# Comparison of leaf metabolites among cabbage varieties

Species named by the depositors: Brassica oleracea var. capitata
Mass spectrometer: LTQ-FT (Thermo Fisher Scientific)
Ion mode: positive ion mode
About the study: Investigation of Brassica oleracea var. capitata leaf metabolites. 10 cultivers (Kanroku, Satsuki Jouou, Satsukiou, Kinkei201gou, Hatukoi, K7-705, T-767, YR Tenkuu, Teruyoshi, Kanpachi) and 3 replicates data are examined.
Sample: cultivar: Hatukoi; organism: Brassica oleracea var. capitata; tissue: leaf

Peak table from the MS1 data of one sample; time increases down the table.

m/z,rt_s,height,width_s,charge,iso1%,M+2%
223.528,2504,1.5e4,33,-,-,-
726.325,2504,1.3e4,109,-,-,-
610.211,2504,1.1e4,47,-,-,-
496.323,2506,1.2e4,14,-,-,-
600.506,2506,1.1e4,44,-,-,-
617.382,2506,1.1e4,14,-,-,-
834.505,2506,9.8e3,31,-,-,-
381.035,2508,4.1e4,8,-,-,-
338.334,2508,1.6e4,35,-,-,-
780.557,2508,1.1e4,18,-,-,-
810.455,2508,1.0e4,61,-,-,-
308.000,2510,2.6e4,24,-,-,-
1219.782,2510,1.2e4,51,-,-,-
223.524,2510,8.2e3,26,-,-,-
811.401,2512,2.2e4,37,-,-,-
377.046,2512,1.1e4,63,-,-,-
758.497,2512,9.5e3,55,-,-,-
810.340,2512,9.2e3,25,-,-,-
1315.740,2514,1.2e4,55,-,-,-
541.281,2516,3.3e4,37,-,-,-
249.206,2516,1.5e4,10,-,-,-
612.288,2516,1.0e4,19,-,-,-
1139.694,2516,8.6e3,15,-,-,-
556.174,2516,7.3e3,13,-,-,-
309.997,2518,1.8e4,49,-,-,-
780.544,2518,1.5e4,70,-,-,-
1124.723,2518,1.5e4,31,-,-,-
341.251,2518,1.1e4,47,-,-,-
1120.651,2518,9.9e3,60,-,-,-
612.208,2520,1.8e4,15,-,-,-
1316.741,2520,1.3e4,76,-,-,-
338.346,2520,9.2e3,47,-,-,-
711.482,2523,2.3e4,23,-,-,-
672.468,2523,1.3e4,13,-,-,-
308.000,2525,2.6e4,10,-,-,-
778.499,2525,1.7e4,115,-,-,-
1164.145,2525,8.5e3,29,-,-,-
1134.746,2525,8.1e3,13,-,-,-
540.622,2525,7.2e3,19,3,120,-
745.502,2527,2.7e4,265,-,-,-
376.022,2527,1.6e4,41,-,-,-
1102.635,2527,1.1e4,13,-,-,-
711.526,2527,8.0e3,23,-,-,-
266.232,2529,3.2e4,21,-,-,-
709.497,2529,1.2e4,29,-,-,-
730.528,2529,9.8e3,23,-,-,-
685.426,2529,8.1e3,33,-,-,-
253.086,2531,2.1e4,39,-,-,-
463.130,2533,2.1e4,63,-,-,-
537.149,2533,1.1e4,37,-,-,-
1142.657,2533,9.5e3,33,-,-,-
812.421,2533,8.8e3,33,-,-,-
810.842,2533,7.4e3,25,-,-,-
834.412,2533,7.0e3,23,-,-,-
779.542,2535,5.7e4,107,-,-,-
729.526,2537,3.6e4,296,-,-,-
493.117,2537,1.8e4,40,-,-,-
724.509,2537,1.1e4,85,-,-,-
480.308,2539,3.1e4,15,-,-,-
235.036,2539,2.2e4,8,-,-,-
714.506,2539,1.0e4,33,-,-,-
1124.722,2541,1.6e4,40,-,-,-
1153.154,2541,1.2e4,15,-,-,-
811.382,2541,8.7e3,17,-,-,-
596.475,2541,7.8e3,15,-,-,-
309.997,2543,2.3e4,33,-,-,-
480.157,2543,2.1e4,63,-,-,-
1101.627,2543,1.5e4,58,-,-,-
1118.794,2543,9.2e3,121,-,-,-
381.035,2545,3.9e4,40,-,-,-
249.206,2545,1.6e4,42,-,-,-
779.527,2545,1.2e4,25,-,-,-
342.732,2545,1.1e4,40,-,-,-
1125.607,2545,8.5e3,33,-,-,-
609.269,2547,2.3e4,151,1,59,-
727.510,2547,2.3e4,79,-,-,-
746.505,2547,1.8e4,33,-,-,-
878.505,2547,1.6e4,15,-,-,-
1317.751,2547,1.0e4,15,-,-,-
583.414,2550,4.7e4,15,1,41,-
669.449,2550,1.4e4,27,-,-,-
1101.769,2550,1.2e4,29,-,-,-
540.929,2550,8.1e3,15,-,-,-
725.495,2552,4.8e4,448,-,-,-
702.523,2552,1.0e4,15,-,-,-
779.503,2554,1.4e4,67,-,-,-
605.382,2554,1.4e4,63,-,-,-
591.498,2554,1.2e4,77,-,-,-
546.279,2554,1.0e4,23,-,-,-
308.000,2556,2.7e4,29,-,-,-
811.401,2556,2.4e4,23,-,-,-
345.282,2556,1.3e4,97,-,-,-
824.544,2558,1.4e4,40,-,-,-
1119.768,2558,1.1e4,27,-,-,-
833.473,2560,1.6e4,46,-,-,-
1315.738,2560,1.4e4,13,-,-,-
810.955,2560,7.0e3,23,-,-,-
802.560,2562,1.1e4,38,-,-,-
700.498,2562,9.7e3,23,-,-,-
224.186,2562,9.1e3,54,-,-,-
266.232,2564,3.3e4,23,-,-,-
811.901,2564,9.0e3,46,-,-,-
308.000,2566,2.5e4,11,-,-,-
932.632,2566,2.3e4,71,-,-,-
309.997,2566,2.1e4,34,-,-,-
728.507,2566,7.6e3,48,-,-,-
1118.649,2570,2.6e4,611,-,-,-
759.573,2570,1.4e4,21,-,-,-
835.523,2570,1.3e4,8,-,-,-
812.420,2570,1.2e4,25,-,-,-
522.355,2573,3.8e4,17,-,-,-
697.480,2573,1.7e4,104,-,-,-
707.449,2573,1.3e4,92,-,-,-
380.041,2575,1.5e4,13,-,-,-
555.175,2575,1.4e4,17,-,-,-
685.450,2577,3.7e4,531,-,-,-
327.271,2577,2.1e4,109,-,-,-
1146.756,2577,1.6e4,19,-,-,-
689.503,2577,1.2e4,25,-,-,-
540.602,2577,1.1e4,25,-,-,-
1102.619,2577,1.0e4,54,-,-,-
223.524,2577,9.9e3,48,-,-,-
724.477,2577,9.3e3,34,-,-,-
707.433,2579,3.3e4,339,-,-,-
382.029,2579,2.8e4,21,-,-,-
599.503,2579,2.5e4,67,-,-,-
778.524,2579,2.1e4,54,-,-,-
709.447,2579,1.6e4,48,-,-,-
711.512,2579,1.5e4,36,-,-,-
1134.746,2579,1.4e4,46,-,-,-
598.490,2579,9.9e3,11,-,-,-
686.499,2579,9.9e3,17,-,-,-
249.206,2581,1.7e4,38,-,-,-
708.484,2581,9.7e3,61,-,-,-
811.402,2583,2.0e4,13,-,-,-
1152.651,2583,1.4e4,29,-,-,-
702.474,2583,1.3e4,73,-,-,-
379.047,2583,8.7e3,19,-,-,-
345.282,2585,1.4e4,48,-,-,-
383.367,2585,9.8e3,40,-,-,-
747.515,2585,8.1e3,10,-,-,-
622.274,2587,2.8e4,82,-,-,-
762.528,2587,1.1e4,27,-,-,-
629.194,2587,9.3e3,10,-,-,-
381.035,2589,4.1e4,21,-,-,-
339.345,2589,1.1e4,21,-,-,-
382.029,2591,2.8e4,12,-,-,-
376.021,2591,1.6e4,40,-,-,-
378.049,2591,9.8e3,46,-,-,-
353.724,2591,8.1e3,15,-,-,-
1105.671,2594,1.2e4,13,-,-,-
198.185,2594,8.1e3,23,-,-,-
1140.574,2594,7.9e3,17,-,-,-
712.487,2596,2.0e4,88,-,-,-
997.765,2596,1.1e4,21,-,-,-
600.507,2596,1.0e4,25,-,-,-
702.523,2596,9.1e3,21,-,-,-
378.018,2598,1.5e4,61,-,-,-
710.471,2598,1.1e4,38,-,-,-
1294.757,2598,1.1e4,21,-,-,-
687.467,2598,1.0e4,46,-,-,-
254.089,2598,7.7e3,15,-,-,-
266.232,2600,3.7e4,34,-,-,-
713.503,2600,3.3e4,210,-,-,-
708.484,2600,1.1e4,66,-,-,-
1118.793,2600,8.5e3,27,-,-,-
631.397,2600,8.0e3,34,-,-,-
708.497,2600,7.0e3,17,-,-,-
709.497,2602,1.2e4,42,-,-,-
1318.762,2604,1.8e4,15,-,-,-
540.622,2604,1.0e4,10,-,-,-
541.281,2606,3.4e4,60,-,-,-
382.029,2606,3.3e4,17,-,-,-
376.021,2606,1.6e4,17,-,-,-
1104.706,2606,1.3e4,50,-,-,-
810.939,2606,1.3e4,138,-,-,-
810.841,2606,9.4e3,36,-,-,-
309.997,2608,1.9e4,23,-,-,-
728.487,2608,1.3e4,10,-,-,-
235.185,2608,1.0e4,78,-,-,-
700.498,2608,7.8e3,15,-,-,-
671.464,2610,3.7e4,342,-,-,-
810.901,2610,3.6e4,68,1,31,-
236.182,2610,3.4e4,50,1,24,-
707.481,2610,1.9e4,157,-,-,-
1101.614,2610,1.5e4,25,-,-,-
641.271,2610,1.3e4,35,-,-,-
1317.750,2610,1.1e4,73,-,-,-
1134.747,2610,1.1e4,17,-,-,-
381.035,2612,4.6e4,23,-,-,-
480.157,2612,2.1e4,72,-,-,-
712.467,2612,1.4e4,69,-,-,-
610.297,2612,1.2e4,21,-,-,-
224.186,2612,1.1e4,23,-,-,-
1153.154,2612,1.1e4,25,-,-,-
1495.781,2614,1.9e4,302,-,-,-
338.342,2614,1.8e4,35,-,-,-
726.324,2614,9.8e3,36,-,-,-
703.476,2614,7.7e3,15,-,-,-
726.507,2617,4.8e4,701,-,-,-
